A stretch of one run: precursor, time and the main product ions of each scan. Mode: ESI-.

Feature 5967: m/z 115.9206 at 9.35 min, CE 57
115.921 <100>
99.926 <86>
80.739 <11>
64.418 <14>
56.857 <12>
51.307 <12>

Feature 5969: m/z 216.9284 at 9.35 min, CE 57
198.918 <12>
96.970 <78>
78.959 <100>

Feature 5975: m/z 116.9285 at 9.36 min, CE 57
116.928 <100>
99.926 <69>
73.029 <3>

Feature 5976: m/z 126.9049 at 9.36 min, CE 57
126.905 <100>
104.911 <2>
59.997 <2>
59.979 <1>

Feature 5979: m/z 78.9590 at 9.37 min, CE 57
78.959 <100>
72.833 <1>

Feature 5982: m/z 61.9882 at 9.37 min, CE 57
61.988 <100>

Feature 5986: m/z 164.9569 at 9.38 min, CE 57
96.970 <100>
78.959 <87>

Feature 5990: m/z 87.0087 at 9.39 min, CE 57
87.009 <100>

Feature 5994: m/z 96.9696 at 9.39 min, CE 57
96.970 <12>
78.959 <100>

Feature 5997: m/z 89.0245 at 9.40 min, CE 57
89.025 <100>
65.545 <9>

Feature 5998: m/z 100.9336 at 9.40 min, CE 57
100.934 <100>
73.030 <69>

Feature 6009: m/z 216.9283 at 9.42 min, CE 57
198.918 <10>
96.970 <92>
78.959 <100>

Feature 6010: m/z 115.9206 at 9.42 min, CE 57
115.921 <100>
99.926 <74>
90.093 <13>
80.573 <12>

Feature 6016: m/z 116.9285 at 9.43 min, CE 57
116.928 <100>
99.926 <72>
73.029 <3>

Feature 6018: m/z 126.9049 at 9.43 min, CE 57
126.905 <100>
104.913 <2>
104.064 <1>

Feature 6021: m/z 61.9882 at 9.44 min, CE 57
61.988 <100>

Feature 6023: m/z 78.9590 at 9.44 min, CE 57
79.107 <1>
78.959 <100>

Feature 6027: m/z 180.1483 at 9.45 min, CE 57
180.148 <11>
163.122 <4>
138.126 <100>
78.959 <4>

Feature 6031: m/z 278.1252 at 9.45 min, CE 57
174.645 <3>
109.569 <3>
96.970 <100>
78.959 <76>

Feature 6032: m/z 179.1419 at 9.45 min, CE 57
179.142 <14>
163.122 <6>
162.116 <5>
138.126 <94>
137.120 <100>
78.959 <15>

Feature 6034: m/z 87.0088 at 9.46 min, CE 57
75.828 <100>
64.820 <77>
58.736 <84>
58.547 <91>

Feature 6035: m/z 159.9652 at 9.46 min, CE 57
150.445 <12>
118.405 <11>
89.504 <11>
77.686 <9>
64.090 <12>
61.988 <100>
53.948 <11>

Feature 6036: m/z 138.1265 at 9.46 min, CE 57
138.126 <100>
104.913 <11>
96.007 <10>
62.042 <10>

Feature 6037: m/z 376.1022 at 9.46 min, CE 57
368.358 <14>
194.946 <33>
176.935 <22>
96.970 <98>
78.959 <100>
62.987 <14>

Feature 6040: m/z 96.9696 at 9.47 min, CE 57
96.970 <13>
78.959 <100>

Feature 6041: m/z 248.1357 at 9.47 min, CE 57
248.136 <6>
180.148 <100>
173.958 <4>
138.126 <96>

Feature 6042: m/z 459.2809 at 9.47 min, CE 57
278.126 <22>
96.970 <100>
78.959 <82>
65.015 <3>
59.032 <3>

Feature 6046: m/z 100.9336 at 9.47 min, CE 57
100.934 <100>
90.502 <37>
74.676 <52>

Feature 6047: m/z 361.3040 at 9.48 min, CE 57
289.079 <9>
180.148 <84>
138.127 <100>
128.041 <7>
124.063 <8>
78.959 <10>
66.020 <8>

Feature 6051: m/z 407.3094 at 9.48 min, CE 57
321.090 <59>
290.130 <67>
219.277 <100>
180.147 <57>
62.066 <49>
59.013 <47>

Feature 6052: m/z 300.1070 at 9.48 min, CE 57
300.108 <11>
180.148 <45>
176.151 <6>
138.126 <33>
96.970 <100>
78.959 <89>
69.017 <5>

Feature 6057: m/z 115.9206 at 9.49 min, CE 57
115.921 <100>
99.926 <90>
74.933 <11>
61.972 <11>

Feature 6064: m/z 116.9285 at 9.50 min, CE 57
116.928 <100>
99.926 <69>
73.030 <3>

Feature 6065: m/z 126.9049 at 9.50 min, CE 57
126.905 <100>
120.646 <1>
108.955 <1>
98.527 <1>
83.991 <2>
72.240 <1>
70.460 <1>
61.361 <1>

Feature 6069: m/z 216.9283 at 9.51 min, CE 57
198.918 <12>
99.926 <3>
96.970 <81>
78.959 <100>

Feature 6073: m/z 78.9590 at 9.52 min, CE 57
78.959 <100>
60.044 <1>

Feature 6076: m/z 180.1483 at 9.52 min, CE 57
180.148 <12>
163.121 <5>
138.126 <100>
78.959 <4>

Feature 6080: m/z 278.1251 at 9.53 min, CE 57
254.130 <7>
248.969 <9>
240.249 <8>
96.970 <100>
88.011 <6>
78.959 <79>

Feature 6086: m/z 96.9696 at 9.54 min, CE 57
96.970 <12>
78.959 <100>

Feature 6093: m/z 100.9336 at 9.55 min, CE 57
100.934 <100>
77.893 <56>
63.006 <61>

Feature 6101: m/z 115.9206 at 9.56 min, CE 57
115.921 <100>
104.911 <13>
99.926 <85>
89.016 <11>

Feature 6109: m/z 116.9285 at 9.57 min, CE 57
116.928 <100>
99.926 <69>
73.029 <4>

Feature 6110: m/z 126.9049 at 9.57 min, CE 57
126.905 <100>
110.099 <1>
103.392 <2>
102.693 <1>
101.604 <2>
80.805 <1>
56.338 <2>
53.358 <1>

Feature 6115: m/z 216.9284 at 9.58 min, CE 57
198.918 <16>
99.926 <3>
96.970 <100>
78.959 <98>

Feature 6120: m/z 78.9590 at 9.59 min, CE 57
78.959 <100>

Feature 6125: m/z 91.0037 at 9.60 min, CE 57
81.609 <90>
73.531 <88>
69.325 <93>
66.600 <95>
65.516 <96>
59.513 <100>

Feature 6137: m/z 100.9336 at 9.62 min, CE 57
100.933 <100>
83.987 <54>

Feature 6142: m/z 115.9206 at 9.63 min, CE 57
115.921 <89>
99.926 <100>

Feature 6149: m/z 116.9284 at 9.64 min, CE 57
116.928 <100>
99.926 <74>
73.029 <3>

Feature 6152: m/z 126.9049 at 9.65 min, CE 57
126.905 <100>
118.438 <1>
97.600 <1>
86.202 <1>
71.400 <1>

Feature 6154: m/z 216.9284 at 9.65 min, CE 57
198.918 <9>
96.970 <82>
78.959 <100>

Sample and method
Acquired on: Thermo Q Exactive HF hybrid Orbitrap
Sample: run type: blank
Data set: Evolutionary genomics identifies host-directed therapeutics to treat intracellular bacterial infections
